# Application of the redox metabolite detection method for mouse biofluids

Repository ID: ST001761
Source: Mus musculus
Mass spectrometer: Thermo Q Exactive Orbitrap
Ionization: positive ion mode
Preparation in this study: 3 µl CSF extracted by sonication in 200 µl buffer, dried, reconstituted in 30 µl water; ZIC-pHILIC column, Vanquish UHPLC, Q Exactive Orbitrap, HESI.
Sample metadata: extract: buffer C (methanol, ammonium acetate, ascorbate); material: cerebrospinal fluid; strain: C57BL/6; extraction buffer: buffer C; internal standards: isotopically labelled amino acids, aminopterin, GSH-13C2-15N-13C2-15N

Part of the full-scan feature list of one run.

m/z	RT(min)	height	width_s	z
261.086	2.45	1.3e5	9	-
284.206	2.45	1.3e5	6	-
283.029	2.48	9.3e5	17	1
211.045	2.48	3.5e5	17	1
543.071	2.48	2.7e5	12	1
261.048	2.48	2.0e5	9	-
423.150	2.48	1.9e5	6	-
137.071	2.48	1.8e5	14	-
223.052	2.48	1.7e5	15	-
205.041	2.48	1.4e5	15	-
242.093	2.50	1.6e5	14	-
240.078	2.58	7.7e6	15	1
195.123	2.58	3.0e6	14	1
250.118	2.58	2.0e5	20	-
212.149	2.58	1.8e5	14	-
177.046	2.58	1.4e5	15	-
221.110	2.60	6.2e6	20	1
114.091	2.63	8.5e5	232	-
284.124	2.65	1.3e5	12	-
167.081	2.68	8.2e6	14	1
169.097	2.71	2.3e6	14	1
181.026	2.71	2.9e5	11	-
127.087	2.71	1.6e5	14	-
281.222	2.81	1.7e5	23	-
74.096	2.86	5.8e6	12	-
168.123	2.88	8.5e5	14	1
110.024	2.88	2.8e5	15	-
257.076	2.88	1.7e5	21	-
170.045	2.91	4.7e6	15	1
151.096	2.91	3.6e6	14	1
188.055	2.91	2.8e6	20	1
251.123	2.91	1.2e6	18	1
185.092	2.91	7.1e5	18	-
228.048	2.91	6.0e5	18	1
124.063	2.91	4.0e5	14	-
256.073	2.91	2.2e5	26	-
267.206	2.91	1.6e5	18	-
155.118	2.91	1.4e5	14	-
196.154	2.91	1.4e5	14	-
227.066	2.93	1.4e5	17	-
206.066	3.01	9.2e5	15	1
265.070	3.06	2.6e5	12	-
166.097	3.08	1.1e6	15	1
102.055	3.11	3.4e6	12	1
146.980	3.11	1.9e5	71	-
256.092	3.13	1.8e6	15	1
253.191	3.13	6.4e5	20	1
278.074	3.13	4.3e5	17	1
155.081	3.18	6.0e5	29	1
123.055	3.21	3.7e6	14	1
200.055	3.21	3.2e5	15	1
170.117	3.21	1.8e5	15	-
153.066	3.26	8.9e5	15	1
154.050	3.26	1.8e5	12	-
313.103	3.38	1.9e5	17	-
128.953	3.41	2.7e5	62	-
414.114	3.41	1.3e5	15	-
288.118	3.53	3.5e5	18	1
121.040	3.53	2.4e5	18	-
139.050	3.56	1.9e5	21	-
239.175	3.61	1.7e6	21	1
271.074	3.61	1.4e5	20	-
207.074	3.64	6.5e5	15	1
169.061	3.64	1.3e5	18	-
185.092	3.69	5.8e6	18	1
74.096	3.69	5.4e6	23	-
154.061	3.71	1.4e5	20	-
381.090	3.71	1.3e5	21	-
127.086	3.81	2.1e6	17	1
359.108	3.81	8.4e5	20	1
113.071	3.81	8.2e5	15	1
195.076	3.81	1.4e5	30	-
131.034	3.84	2.1e5	15	-
109.076	3.84	1.3e5	18	-
295.032	3.89	1.9e5	21	-
229.056	3.89	1.9e5	32	-
258.074	3.89	1.6e5	23	-
579.092	3.89	1.3e5	21	1
257.076	3.91	2.2e7	24	1
279.058	3.91	4.3e6	23	1
301.040	3.91	6.0e5	32	-
213.087	3.91	4.5e5	35	-
118.123	3.91	2.9e5	18	-
415.098	3.91	2.9e5	26	1
150.112	3.94	3.3e5	20	-
257.062	3.99	1.8e5	23	-
135.101	4.01	5.5e5	201	-
445.108	4.01	1.2e5	24	1
74.096	4.06	4.1e6	30	-
343.113	4.09	2.8e6	24	1
155.045	4.11	1.5e5	39	-
230.065	4.14	1.0e6	21	1
365.095	4.16	6.7e5	21	1
130.159	4.19	1.0e6	45	-
268.103	4.19	8.1e5	21	-
172.060	4.19	5.4e5	23	1
180.086	4.21	3.6e5	35	1
232.081	4.21	1.5e5	23	-
220.118	4.31	1.1e6	27	1
157.170	4.31	1.6e5	56	-
157.097	4.31	1.6e5	21	-
162.998	4.39	1.5e5	23	-
130.050	4.41	5.5e5	20	1
74.096	4.44	3.2e6	8	-
127.039	4.44	1.5e5	24	-
139.050	4.47	1.4e5	24	-
247.092	4.47	1.3e5	65	-
143.081	4.49	8.6e5	20	-
289.055	4.54	1.6e6	23	1
334.113	4.54	8.9e5	23	1
311.037	4.54	1.5e5	24	-
217.082	4.57	1.9e5	20	-
74.096	4.67	3.7e6	23	-
297.180	4.67	1.8e5	29	-
210.133	4.72	1.5e5	21	-
125.071	4.74	2.3e5	50	-
114.066	4.77	1.6e6	18	1
201.087	4.77	1.9e5	32	-
415.098	4.89	2.9e6	36	1
437.080	4.89	8.5e5	35	1
453.074	4.89	2.6e5	38	1
459.062	4.89	1.9e5	39	1
193.083	4.89	1.5e5	20	-
129.105	4.92	1.7e6	18	-
166.086	4.92	1.2e6	21	1
431.092	4.92	7.9e5	35	1
120.081	4.92	7.3e5	20	1
175.110	4.92	3.0e5	20	-
176.113	4.94	3.5e6	21	-
128.101	4.94	1.4e5	21	-
158.117	4.99	4.0e5	17	1
230.113	4.99	3.0e5	18	1
206.066	4.99	1.2e5	51	-
74.096	5.02	3.2e6	18	-
130.159	5.02	1.0e6	35	-
157.061	5.02	1.2e5	33	-
102.055	5.04	1.7e5	30	-
148.060	5.14	2.0e6	35	-
231.097	5.14	4.4e5	29	1
185.092	5.22	9.2e5	26	1
273.119	5.22	6.7e5	23	1
137.046	5.22	6.1e5	20	1
149.064	5.22	1.2e5	65	-
74.096	5.24	2.8e6	5	-
120.065	5.24	2.9e5	44	-
74.096	5.35	2.9e6	9	-
155.081	5.35	1.2e5	23	-
173.092	5.42	2.0e6	21	1
74.096	5.45	3.0e6	8	-
144.102	5.55	4.6e5	20	1
132.102	5.62	3.0e5	24	-
114.091	5.67	5.0e5	15	-
148.060	5.75	1.6e6	21	-
128.953	5.75	2.1e5	97	-
173.056	5.87	6.1e5	33	1
114.091	5.87	5.2e5	21	-
118.086	5.87	3.3e5	6	-
204.123	5.92	1.3e6	18	1
106.086	5.92	1.5e5	20	-
195.037	5.95	3.0e5	32	-
218.113	5.95	2.0e5	33	-
127.073	5.95	1.4e5	21	-
137.046	5.97	3.4e5	26	-
291.069	5.97	1.9e5	23	1
157.061	6.00	3.3e5	20	-
130.159	6.05	2.5e6	18	1
139.119	6.05	1.4e6	48	-
118.086	6.05	1.2e6	18	1
92.110	6.07	1.9e5	24	-
114.091	6.17	4.9e5	6	-
277.102	6.17	1.4e5	20	-
174.998	6.25	1.9e5	42	-
218.987	6.30	1.5e5	36	-
181.028	6.33	1.7e5	29	-
203.102	6.35	3.7e6	23	1
165.051	6.35	1.9e5	27	-
150.058	6.38	1.4e6	11	1
186.040	6.38	2.2e5	8	-
319.051	6.38	1.9e5	8	-
219.097	6.38	1.3e5	9	-
156.072	6.40	3.1e6	11	-
245.076	6.40	1.2e6	8	1
138.048	6.40	9.8e5	11	-
358.124	6.40	6.6e5	9	1
192.050	6.40	5.8e5	48	1
273.071	6.40	5.3e5	9	1
214.032	6.40	3.9e5	9	-
164.092	6.40	3.5e5	8	-
211.069	6.40	3.1e5	8	-
133.032	6.40	2.7e5	14	-
297.069	6.40	2.1e5	27	-
312.120	6.40	1.9e5	8	-
174.076	6.40	1.6e5	35	-
155.069	6.40	1.6e5	9	-
257.076	6.43	3.5e6	11	1
189.087	6.43	1.1e6	8	1
275.087	6.43	1.0e6	12	1
130.050	6.43	5.6e5	9	-
188.070	6.43	3.7e5	21	1
172.060	6.43	3.6e5	12	1
